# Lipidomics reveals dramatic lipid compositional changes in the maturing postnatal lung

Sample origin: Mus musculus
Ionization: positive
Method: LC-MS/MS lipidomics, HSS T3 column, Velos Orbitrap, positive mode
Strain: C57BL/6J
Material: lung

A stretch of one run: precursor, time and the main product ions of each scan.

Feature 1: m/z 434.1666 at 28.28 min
> (237.0774 100)
> (98.9836 27)
> (231.1470 23)
> (163.0594 11)
> (216.1372 8)
> (232.1510 5)
> (264.2649 3)
> (374.2405 3)
> (377.2197 3)
> (364.0233 3)
> (299.0593 3)
> (363.0220 2)
> (217.1396 2)
> (391.2237 2)
> (181.0693 2)
> (362.0214 2)

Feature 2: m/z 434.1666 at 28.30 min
> (385.0835 100)
> (237.0268 34)
> (417.0964 32)
> (416.3402 9)
> (322.8784 5)
> (346.1048 3)
> (374.3266 2)
> (320.9229 2)

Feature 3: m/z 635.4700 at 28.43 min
> (183.9947 100)
> (617.4374 22)
> (579.3549 17)
> (577.4800 9)
> (523.0959 7)
> (618.4477 6)
> (241.1524 4)
> (575.4689 3)
> (580.3008 3)
> (578.7545 3)
> (591.4529 2)
> (515.3757 2)
> (600.4718 2)

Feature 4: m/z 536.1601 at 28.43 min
> (299.0594 100)
> (281.0489 47)
> (149.0437 45)
> (415.0337 38)
> (344.9737 23)
> (167.0540 18)
> (359.0253 14)
> (223.0618 10)
> (221.0826 8)
> (395.3495 7)
> (239.0927 6)
> (341.0165 5)
> (225.0396 3)
> (104.1059 3)
> (326.9637 3)
> (184.0725 2)

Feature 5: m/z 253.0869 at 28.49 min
> (235.1368 100)
> (196.1071 52)
> (236.1258 30)
> (138.0727 26)
> (178.1348 22)
> (211.0792 20)
> (194.9686 11)
> (168.9823 6)
> (193.9751 5)
> (193.1094 5)
> (217.1193 5)
> (210.2492 3)
> (196.9577 2)
> (154.0114 2)
> (182.1318 2)

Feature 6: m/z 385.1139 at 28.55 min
> (367.2960 100)
> (163.0388 58)
> (368.4031 14)
> (313.2429 11)
> (324.3417 11)
> (280.9269 7)
> (205.1917 6)
> (340.3821 5)
> (241.2356 5)
> (296.2113 5)
> (247.1771 5)
> (325.2018 5)
> (311.1782 4)
> (255.1501 4)
> (273.2049 4)
> (259.2254 4)
> (96.9988 4)
> (287.2908 3)
> (103.0878 3)
> (109.1191 3)
> (281.9762 3)
> (187.2017 3)

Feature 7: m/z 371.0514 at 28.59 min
> (328.9301 100)
> (355.0130 65)
> (353.1925 34)
> (194.9651 26)
> (259.0648 25)
> (311.0641 19)
> (294.9045 14)
> (129.0648 11)
> (147.0450 8)
> (241.1720 7)
> (268.7634 5)
> (313.1151 5)
> (354.1862 4)
> (161.0553 3)
> (329.9364 3)
> (312.2120 3)
> (339.2041 3)
> (203.0543 3)
> (352.4108 2)
> (286.9715 2)
> (355.8366 2)
> (252.9826 2)

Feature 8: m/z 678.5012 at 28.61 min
> (184.0313 100)
> (660.3962 16)
> (661.5159 11)
> (642.6559 2)
> (593.3620 2)

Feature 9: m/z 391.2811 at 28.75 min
> (279.1173 100)
> (148.9801 71)
> (113.0800 23)
> (261.0031 20)
> (373.2280 16)
> (167.0298 14)
> (374.0982 3)
> (299.2572 3)
> (331.2229 3)

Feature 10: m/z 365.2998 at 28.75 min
> (365.2999 100)
> (261.0952 27)
> (279.1056 25)
> (313.1626 15)
> (315.1782 14)
> (245.1004 12)
> (211.0436 7)
> (263.1110 7)
> (331.1730 7)
> (297.1673 4)
> (193.0331 4)
> (247.1160 4)
> (195.0488 3)
> (229.1056 2)
> (177.0384 1)

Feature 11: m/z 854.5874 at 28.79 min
> (836.5236 100)
> (669.5232 82)
> (183.9787 54)
> (651.5998 12)
> (818.6371 9)
> (667.5226 9)
> (795.5708 6)
> (837.4976 6)
> (668.5337 6)
> (769.2473 4)
> (767.4613 3)
> (810.4323 3)
> (478.2546 3)
> (751.3770 3)
> (794.8079 2)
> (339.3787 2)
> (477.1586 2)
> (822.9434 2)
> (811.4452 2)
> (716.4550 2)
> (824.9895 2)

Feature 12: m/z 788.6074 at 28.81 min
> (183.9870 100)
> (603.5066 93)
> (647.4773 90)
> (756.4684 32)
> (770.4677 22)
> (728.4551 8)
> (615.4343 6)
> (771.4781 6)
> (648.4142 5)
> (745.4081 4)
> (729.5309 4)
> (604.5376 3)
> (616.7595 3)
> (313.2023 3)
> (754.5796 3)
> (184.8517 3)
> (478.3524 3)
> (364.3023 3)
> (752.7297 3)
> (757.5011 2)
> (479.3044 2)
> (685.3391 2)

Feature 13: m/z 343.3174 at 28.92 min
> (325.2761 100)
> (213.1605 15)
> (111.1217 14)
> (231.1988 12)
> (269.2313 12)
> (287.2787 10)
> (171.1065 10)
> (255.1950 10)
> (245.2206 9)
> (326.2438 9)
> (243.1234 9)
> (297.2652 8)
> (181.2052 8)
> (283.1233 8)
> (241.1216 7)
> (315.3479 6)
> (284.1115 6)
> (311.1471 6)
> (139.1810 6)
> (251.2922 6)
> (187.2130 5)
> (240.1772 5)

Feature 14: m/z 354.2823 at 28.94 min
> (102.9946 100)
> (175.0574 63)
> (337.1745 35)
> (267.0235 8)
> (336.1344 6)

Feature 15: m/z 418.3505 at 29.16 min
> (401.3927 100)
> (344.4184 92)
> (400.2772 86)
> (362.1460 46)
> (326.3539 42)
> (373.3111 41)
> (383.3497 37)
> (358.2461 32)
> (355.2984 30)
> (359.1962 20)
> (343.3052 20)
> (180.1424 17)
> (229.1750 15)
> (274.2557 12)
> (402.4889 12)
> (214.2708 11)
> (288.1304 11)
> (316.9472 11)
> (342.2819 10)
> (345.3710 9)
> (135.1468 9)
> (215.2559 9)

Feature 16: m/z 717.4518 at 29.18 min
> (700.3912 100)
> (644.2908 27)
> (699.7448 17)
> (191.0632 12)
> (532.1581 9)
> (184.0702 7)
> (658.4207 6)
> (410.1520 5)
> (588.3484 3)
> (657.3131 3)
> (698.5294 2)

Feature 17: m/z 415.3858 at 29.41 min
> (397.3090 100)
> (398.2845 16)
> (379.4590 10)
> (355.0186 8)
> (359.1660 7)
> (353.1952 6)
> (303.8620 6)
> (327.2489 5)
> (255.1759 5)
> (380.3135 5)
> (221.1675 4)
> (243.1050 4)
> (370.2656 4)
> (311.2243 4)
> (356.1433 3)
> (235.2808 3)
> (326.3872 3)
> (388.2532 3)
> (151.0491 3)
> (341.1131 3)
> (183.1143 3)
> (342.1127 3)

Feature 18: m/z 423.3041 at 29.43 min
> (423.3093 100)
> (405.2924 47)
> (406.2088 18)
> (365.3068 16)
> (363.2640 15)
> (251.1640 12)
> (378.3256 12)
> (229.1888 8)
> (335.1730 8)
> (364.2405 7)
> (349.3558 5)
> (379.0863 5)
> (233.2331 5)
> (382.1416 4)
> (223.1597 4)
> (277.3129 4)
> (209.0092 4)
> (380.0771 4)
> (377.3983 4)
> (257.1879 4)
> (338.0379 3)
> (392.8111 3)

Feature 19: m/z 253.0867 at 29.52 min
> (235.1465 100)
> (196.1346 58)
> (236.1278 41)
> (138.1001 25)
> (211.0217 24)
> (178.0976 18)
> (195.0832 12)
> (217.2077 7)
> (207.2384 5)
> (197.0177 5)
> (210.2682 5)
> (193.0721 5)
> (169.0351 4)
> (194.2054 4)
> (151.1133 3)
> (155.1530 3)
> (225.1786 3)
> (139.1041 2)
> (140.1511 2)

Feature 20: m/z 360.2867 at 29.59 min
> (343.3021 100)
> (311.2064 50)
> (293.2052 48)
> (342.1750 36)
> (215.1285 30)
> (269.1637 29)
> (161.1036 25)
> (173.1617 24)
> (149.0661 23)
> (227.0647 23)
> (175.1729 22)
> (187.1366 21)
> (135.0270 20)
> (133.0841 18)
> (201.1193 18)
> (147.0647 18)
> (241.1633 18)
> (121.0715 18)
> (163.1484 16)
> (223.1535 15)
> (209.1320 14)
> (273.1812 14)

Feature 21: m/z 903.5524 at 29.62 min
> (643.4906 100)
> (625.5017 45)
> (885.5267 43)
> (783.8160 22)
> (816.6477 20)
> (718.7638 15)
> (790.5833 15)
> (822.4277 14)
> (543.2711 14)
> (830.8539 13)
> (603.4588 12)
> (761.7164 12)
> (756.1819 11)
> (860.1320 11)
> (604.6171 11)
> (647.4374 10)
> (844.7490 10)
> (774.2607 9)
> (849.5698 8)
> (567.1882 8)
> (883.9363 8)
> (719.5192 7)

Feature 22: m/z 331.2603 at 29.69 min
> (299.2848 100)
> (281.2082 35)
> (253.0387 28)
> (313.2585 23)
> (271.2323 22)
> (255.0020 20)
> (203.1389 19)
> (221.1637 16)
> (189.2122 14)
> (249.2141 14)
> (215.1854 13)
> (175.0594 13)
> (275.2337 12)
> (289.2547 11)
> (161.1238 10)
> (235.2736 10)
> (247.1847 10)
> (201.1700 7)
> (217.2122 7)
> (147.1666 7)
> (163.1123 7)
> (213.1971 6)

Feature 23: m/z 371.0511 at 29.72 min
> (328.9427 100)
> (355.0222 77)
> (353.2421 43)
> (195.0176 28)
> (259.1689 22)
> (311.1115 22)
> (294.9817 12)
> (128.9869 8)
> (147.0547 8)
> (354.1409 7)
> (241.1330 6)
> (329.8553 5)
> (313.2042 5)
> (312.2553 4)
> (335.2603 3)
> (352.3879 3)
> (326.2432 3)
> (203.0775 3)
> (111.0987 3)
> (325.1688 2)
> (161.0366 2)
> (261.2794 2)

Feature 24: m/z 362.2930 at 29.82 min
> (345.2636 100)
> (313.2136 57)
> (295.2021 31)
> (271.1778 23)
> (285.2599 22)
> (188.1659 20)
> (176.1442 19)
> (175.0661 18)
> (217.2386 16)
> (161.0603 15)
> (162.1541 14)
> (149.1111 14)
> (215.1610 14)
> (216.1312 13)
> (187.0879 12)
> (150.0270 12)
> (222.1546 12)
> (189.1826 12)
> (135.0442 12)
> (228.1356 12)
> (263.2019 12)
> (164.1550 12)

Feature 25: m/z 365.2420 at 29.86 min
> (347.1384 100)
> (348.2039 29)
> (329.2753 21)
> (305.1743 17)
> (297.2930 14)
> (293.1163 12)
> (342.9256 11)
> (277.2395 10)
> (345.2054 9)
> (308.3503 9)
> (207.1172 8)
> (187.7907 8)
> (291.2237 7)
> (319.2475 7)
> (287.2062 6)
> (97.1342 6)
> (177.1211 6)
> (285.2227 6)
> (108.1441 6)
> (323.1871 6)
> (100.0817 5)
> (312.8600 5)

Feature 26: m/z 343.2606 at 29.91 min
> (311.2374 100)
> (293.2060 29)
> (283.3122 14)
> (269.2290 11)
> (227.1637 9)
> (201.1119 9)
> (215.1816 8)
> (221.0714 8)
> (273.2429 7)
> (135.0757 6)
> (187.1696 6)
> (235.2172 5)
> (259.2475 5)
> (261.2025 5)
> (241.1855 5)
> (287.1788 5)
> (175.0997 5)
> (301.1996 5)
> (161.0689 4)
> (213.1166 4)
> (233.1360 4)
> (189.1116 4)

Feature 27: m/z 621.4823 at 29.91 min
> (184.0720 100)
> (185.0755 32)
> (186.0762 17)
> (124.9990 3)

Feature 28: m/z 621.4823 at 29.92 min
> (183.9855 100)
> (184.9787 37)
> (185.9716 18)
> (603.4152 17)

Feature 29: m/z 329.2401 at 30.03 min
> (252.9705 100)
> (311.2041 42)
> (250.9000 33)
> (320.2185 28)
> (312.1890 19)
> (269.1339 15)
> (320.8443 15)
> (255.1543 13)
> (284.2124 9)
> (268.2210 9)
> (187.2003 9)
> (293.2839 8)
> (174.9437 7)
> (176.9570 7)
> (287.1868 5)
> (197.0811 5)
> (283.3100 5)
> (297.1771 5)
> (239.1807 5)
> (195.1149 4)
> (270.0897 4)
> (254.1011 4)

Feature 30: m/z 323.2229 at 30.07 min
> (305.3274 100)
> (291.3242 68)
> (263.1670 59)
> (265.1472 24)
> (287.2986 22)
> (281.0939 19)
> (277.3180 16)
> (266.2925 14)
> (223.2515 13)
> (295.3331 13)
> (233.1306 12)
> (251.2084 12)
> (263.9421 11)
> (279.3211 10)
> (123.0987 10)
> (131.0632 9)
> (262.1068 8)
> (250.2094 8)
> (278.1973 8)
> (314.1022 8)
> (184.1980 8)
> (211.1733 7)

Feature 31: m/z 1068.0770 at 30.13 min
> (112.0750 100)
> (604.0724 91)
> (576.0778 42)
> (559.0515 3)
> (517.0402 2)
> (546.0328 2)
> (1068.0826 2)
> (503.0263 2)

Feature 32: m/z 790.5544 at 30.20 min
> (605.5286 100)
> (690.4601 15)
> (183.9846 11)
> (650.4635 10)
> (772.5874 10)
> (773.4844 4)
> (649.5413 3)
> (731.5605 3)
> (606.1755 3)
> (506.3225 3)

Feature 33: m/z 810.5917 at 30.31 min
> (183.9608 100)
> (751.5734 64)
> (792.4800 25)
> (625.5334 24)
> (752.5710 14)
> (627.7568 9)
> (793.4252 5)
> (668.1754 4)
> (669.5392 4)
> (626.9777 4)
> (498.3655 4)
> (184.9875 3)
> (526.2838 3)
> (750.5750 3)
> (628.7358 3)
> (527.1777 3)
> (524.5212 3)
> (496.3318 2)
> (776.9836 2)
> (781.7849 2)
> (623.9703 2)

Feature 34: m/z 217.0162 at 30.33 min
> (157.0932 100)
> (173.0554 57)
> (158.0177 55)
> (199.1234 48)
> (176.0413 39)
> (200.1013 19)
> (175.0407 18)
> (158.9621 16)
> (172.0398 15)
> (155.0991 14)
> (198.1743 12)
> (147.0304 12)
> (148.9749 10)
> (189.2448 9)
> (132.9626 8)
> (125.0610 8)
> (117.0769 7)
> (99.1049 6)
> (87.1175 5)
> (111.1418 4)
> (154.1145 4)
> (151.0934 3)

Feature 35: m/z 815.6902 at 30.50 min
> (183.9823 100)
> (630.5122 86)
> (479.0953 68)
> (797.5200 60)
> (457.1925 50)
> (799.5874 40)
> (798.5880 17)
> (631.4895 11)
> (480.2661 10)
> (629.5568 10)
> (757.4481 9)
> (755.3964 9)
> (674.6162 8)
> (756.5128 7)
> (730.6725 7)
> (780.5852 6)
> (481.2312 6)
> (458.2041 6)
> (359.3334 5)
> (673.9224 5)
> (535.4907 4)
> (731.4896 4)

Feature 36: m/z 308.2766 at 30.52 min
> (251.1298 100)
> (236.1286 61)
> (291.1237 29)
> (250.1689 24)
> (290.1743 22)
> (138.0634 16)
> (179.1991 15)
> (235.2057 13)
> (280.2822 10)
> (154.0812 9)
> (248.2321 9)
> (211.1858 8)
> (178.0688 7)
> (210.2341 7)
> (265.1221 6)
> (139.1147 5)
> (229.9425 5)
> (249.1477 4)
> (162.0831 4)
> (246.1234 4)
> (266.2218 4)
> (156.1971 4)

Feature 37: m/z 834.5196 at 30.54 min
> (747.5956 100)
> (649.5508 74)
> (184.1011 51)
> (775.6345 50)
> (816.4896 46)
> (817.5634 19)
> (774.8030 18)
> (736.6089 16)
> (693.5875 15)
> (798.4066 12)
> (692.5851 11)
> (357.0472 10)
> (651.6094 10)
> (627.5150 8)
> (658.4712 8)
> (355.1424 7)
> (281.2070 7)
> (282.0081 7)
> (777.9275 7)
> (550.3718 7)
> (650.6375 7)
> (505.1399 6)

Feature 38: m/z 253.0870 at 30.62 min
> (235.1571 100)
> (196.1067 63)
> (236.1786 46)
> (138.1164 23)
> (178.1179 21)
> (210.9668 19)
> (195.0719 10)
> (217.2209 10)
> (193.0771 9)
> (194.2265 4)
> (140.1045 3)
> (156.0413 3)
> (179.1959 3)
> (169.0385 3)
> (98.1334 2)
> (154.0132 2)
> (151.1987 2)
> (135.0852 2)
> (221.1940 2)

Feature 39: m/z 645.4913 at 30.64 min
> (183.9842 100)
> (586.3047 25)
> (627.4647 13)
> (585.3494 4)

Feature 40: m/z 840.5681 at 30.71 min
> (655.5426 100)
> (822.5508 17)
> (183.9960 11)
> (482.2031 11)
> (781.5958 10)
> (479.3036 9)
> (481.2804 7)
> (480.2628 6)
> (506.2489 5)
> (656.6213 3)
> (780.6392 3)
> (742.7346 3)
> (699.6904 3)
> (796.3917 3)
> (804.5613 3)
> (505.2416 2)
> (657.6212 2)

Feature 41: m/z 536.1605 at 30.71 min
> (299.0593 100)
> (149.0436 47)
> (281.0489 45)
> (415.0338 31)
> (344.9737 23)
> (167.0541 17)
> (359.0253 15)
> (223.0618 10)
> (221.0824 8)
> (239.0930 7)
> (341.0153 6)
> (225.0405 4)
> (326.9623 2)
> (184.0715 2)
> (395.3489 2)

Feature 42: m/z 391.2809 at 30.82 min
> (148.9487 100)
> (279.0952 91)
> (113.1367 40)
> (261.0988 37)
> (233.0312 30)
> (141.0694 19)
> (166.9550 17)
> (289.0227 16)
> (85.0922 14)
> (373.2634 7)
> (260.2793 5)
> (251.0671 5)
> (275.2068 5)
> (374.2588 3)
> (333.3168 3)
> (247.1218 3)
> (307.1747 2)
> (355.3560 2)
> (331.2949 2)

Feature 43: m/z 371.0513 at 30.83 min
> (328.9692 100)
> (355.0308 55)
> (194.9393 29)
> (353.1129 28)
> (311.1130 25)
> (259.1729 25)
> (294.9812 11)
> (241.1552 9)
> (129.0566 7)
> (354.0391 4)
> (146.9501 4)
> (268.9197 3)
> (329.9955 3)
> (286.9446 3)
> (313.0764 2)
> (312.2852 2)
> (237.0110 2)

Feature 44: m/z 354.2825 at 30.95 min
> (103.0513 100)
> (175.0746 68)
> (337.1938 39)
> (336.1847 8)
> (266.9781 4)

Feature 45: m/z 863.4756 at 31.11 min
> (505.1995 100)
> (479.1717 67)
> (845.5225 15)
> (407.2132 9)
> (381.1678 8)
> (487.2640 5)
> (461.2247 4)

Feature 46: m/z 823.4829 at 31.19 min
> (184.0718 100)
> (185.0754 13)
> (823.4844 12)
> (359.2557 3)
> (124.9991 3)
> (385.2726 3)
> (129.0540 3)
> (104.1063 2)

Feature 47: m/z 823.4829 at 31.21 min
> (805.6885 100)
> (385.4164 65)
> (359.2179 59)
> (184.0665 56)
> (497.5107 52)
> (496.4102 48)
> (764.6417 23)
> (731.5088 14)
> (781.2571 14)
> (806.6060 12)
> (361.2113 12)
> (311.2166 11)
> (669.6604 11)
> (664.5657 11)
> (595.6863 10)
> (779.4558 10)
> (767.5771 10)
> (638.6784 10)
> (505.4771 10)
> (627.4667 9)
> (796.7802 9)
> (427.2643 9)

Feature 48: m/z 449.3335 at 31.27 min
> (431.3651 100)
> (389.2629 26)
> (432.1781 22)
> (403.4546 17)
> (433.1966 11)
> (279.2022 10)
> (249.1678 10)
> (393.1725 7)
> (348.1508 6)
> (363.2927 6)
> (404.2793 6)
> (335.1481 5)
> (392.3411 5)
> (308.2554 5)
> (141.0922 5)
> (408.1362 5)
> (291.1508 5)
> (388.3830 4)
> (391.2353 4)
> (375.2806 4)
> (284.9857 4)
> (314.1541 4)

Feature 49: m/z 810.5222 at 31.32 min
> (183.9828 100)
> (751.5519 61)
> (625.5776 37)
> (792.4482 20)
> (752.5389 15)
> (627.6161 14)
> (669.5935 13)
> (793.5065 9)
> (509.3196 8)
> (767.4150 7)
> (750.6572 5)
> (778.6205 4)
> (756.8496 4)
> (766.4672 4)
> (409.1931 3)
> (723.4125 3)
> (483.2831 3)
> (605.2850 3)
> (712.6274 2)
> (728.6456 2)
> (749.7783 2)
> (707.5029 2)

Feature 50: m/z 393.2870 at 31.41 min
> (281.2044 100)
> (149.9496 93)
> (148.9792 77)
> (280.1095 73)
> (319.2765 64)
> (333.1979 61)
> (375.2867 56)
> (150.9568 54)
> (113.0804 39)
> (263.1586 29)
> (279.1504 23)
> (262.0787 23)
> (114.0848 22)
> (167.0233 17)
> (301.1990 15)
> (168.0052 13)
> (334.2258 11)
> (261.1213 9)
> (169.0792 9)
> (376.2785 8)
> (335.1529 7)
> (317.2982 7)

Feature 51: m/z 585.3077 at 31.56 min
> (527.4138 100)
> (567.4265 100)
> (542.3571 43)
> (524.3848 43)
> (461.3812 42)
> (568.4871 36)
> (194.9850 36)
> (526.1764 26)
> (553.1674 21)
> (337.6799 19)
> (541.2921 19)
> (566.5392 19)
> (523.6089 18)
> (525.2506 18)
> (549.4548 17)
> (395.2310 17)
> (237.1684 16)
> (511.3710 16)
> (441.4083 16)
> (453.3470 15)
> (327.3430 15)
> (315.1073 15)

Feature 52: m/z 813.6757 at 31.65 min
> (628.5665 100)
> (184.0423 99)
> (795.7408 29)
> (728.5681 19)
> (796.5879 13)
> (627.6474 10)
> (715.5369 6)
> (606.5725 5)
> (207.9443 5)
> (739.4939 4)
> (726.6111 4)
> (754.4188 4)
> (459.1807 4)
> (753.5176 4)
> (185.1290 4)
> (729.4719 4)
> (782.5739 3)
> (476.3697 3)
> (673.6051 3)
> (461.2058 3)
> (672.6367 3)
> (791.5822 3)

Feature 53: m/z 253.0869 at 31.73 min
> (235.1472 100)
> (196.1250 78)
> (236.2162 39)
> (138.0402 32)
> (211.0018 32)
> (178.0864 19)
> (195.0077 15)
> (193.0439 9)
> (194.1165 7)
> (197.0415 5)
> (139.0880 4)
> (156.1457 4)
> (207.2160 4)
> (169.0385 4)
> (217.2054 3)
> (140.1005 3)
> (221.1283 3)
> (210.1462 3)
> (98.0620 3)
> (154.1154 2)

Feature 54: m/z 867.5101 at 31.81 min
> (385.2131 100)
> (849.4438 67)
> (695.5251 33)
> (682.5184 31)
> (769.6604 13)
> (782.6527 13)
> (793.5648 10)
> (807.8049 10)
> (831.4547 9)
> (775.5963 9)
> (808.6312 8)
> (491.2809 8)
> (184.0248 7)
> (311.2576 7)
> (660.7573 7)
> (599.4286 7)
> (293.2039 7)
> (506.2678 7)
> (478.7768 6)
> (791.5150 6)
> (480.0918 6)
> (837.6583 6)

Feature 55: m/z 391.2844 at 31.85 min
> (279.0555 100)
> (148.9648 98)
> (113.0461 32)
> (260.9621 24)
> (166.9386 20)
> (233.0312 5)
> (289.1219 4)
> (141.0435 2)

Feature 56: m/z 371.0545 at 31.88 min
> (328.9590 100)
> (355.0443 61)
> (353.0952 26)
> (311.1156 23)
> (195.0710 23)
> (259.0890 21)
> (294.9946 12)
> (241.0949 10)
> (129.0544 7)
> (146.9731 6)
> (237.0798 4)
> (354.0324 3)
> (330.1765 3)
> (268.9441 3)
> (286.9201 3)
> (312.2476 3)
> (313.1587 2)
> (339.2039 2)
> (106.0716 2)
> (203.0691 2)

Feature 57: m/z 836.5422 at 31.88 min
> (184.0719 100)
> (651.5289 16)
> (207.9966 12)
> (653.6002 8)
> (777.5907 8)
> (185.0759 4)
> (653.4763 3)
> (146.9808 3)
> (695.4689 2)
> (749.4868 2)
> (341.3044 2)

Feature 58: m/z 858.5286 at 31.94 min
> (673.5948 100)
> (822.5865 67)
> (771.3987 65)
> (840.4764 55)
> (798.5996 14)
> (795.4241 12)
> (758.5648 12)
> (772.6660 12)
> (651.5349 12)
> (184.0328 10)
> (691.5754 10)
> (799.5127 10)
> (207.9794 9)
> (836.6525 9)
> (761.4395 8)
> (797.3904 8)
> (602.2832 8)
> (738.4769 7)
> (823.5062 7)
> (814.6440 7)
> (716.4276 7)
> (482.2667 6)

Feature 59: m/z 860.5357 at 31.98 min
> (184.0717 100)
> (485.1998 34)
> (483.1837 26)
> (207.9966 21)
> (501.1940 17)
> (503.2085 13)
> (185.0754 9)
> (773.4979 6)
> (677.4642 5)
> (120.9653 5)
> (176.9913 5)
> (186.0776 4)
> (675.5266 4)
> (572.7710 3)
> (171.0399 3)
> (244.2296 2)
> (396.9690 2)
> (245.0822 2)

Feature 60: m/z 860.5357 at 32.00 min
> (483.1813 100)
> (485.2477 64)
> (675.6304 50)
> (842.5062 37)
> (773.5514 26)
> (787.4583 21)
> (801.6030 19)
> (824.6377 17)
> (509.2947 12)
> (800.5640 12)
> (501.2741 11)
> (184.1349 10)
> (843.5262 10)
> (653.6693 6)
> (604.3694 5)
> (503.2790 5)
> (786.4608 5)
> (838.9215 5)
> (643.5775 5)
> (771.6919 4)
> (790.0717 4)
> (576.4644 4)

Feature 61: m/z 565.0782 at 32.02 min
> (195.0345 100)
> (329.0056 17)
> (310.9948 13)
> (371.0521 12)
> (116.9672 11)
> (184.0716 11)
> (353.0419 8)
> (268.9480 7)
> (149.0451 5)
> (435.9585 4)
> (355.2164 4)
> (350.8670 4)
> (167.0550 4)
> (268.7265 4)
> (440.3390 4)
> (468.4735 3)
> (416.0227 3)
> (201.9406 3)
> (436.8274 3)
> (424.6687 3)
> (191.8271 3)
> (185.9373 3)

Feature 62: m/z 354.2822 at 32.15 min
> (103.0534 100)
> (175.0043 70)
> (337.1866 32)
> (336.3765 8)
> (267.0391 4)
> (294.2571 3)

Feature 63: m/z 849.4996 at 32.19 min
> (385.1977 100)
> (831.5640 93)
> (311.2437 22)
> (293.1621 20)
> (465.2664 19)
> (757.6228 15)
> (775.4780 14)
> (762.5352 13)
> (790.6594 12)
> (695.5110 10)
> (813.5316 9)
> (832.5868 9)
> (789.6693 8)
> (665.1166 8)
> (742.0977 8)
> (621.5964 7)
> (702.2914 7)
> (764.5476 6)
> (327.2931 6)
> (763.3037 6)
> (793.5168 6)
> (817.6311 5)
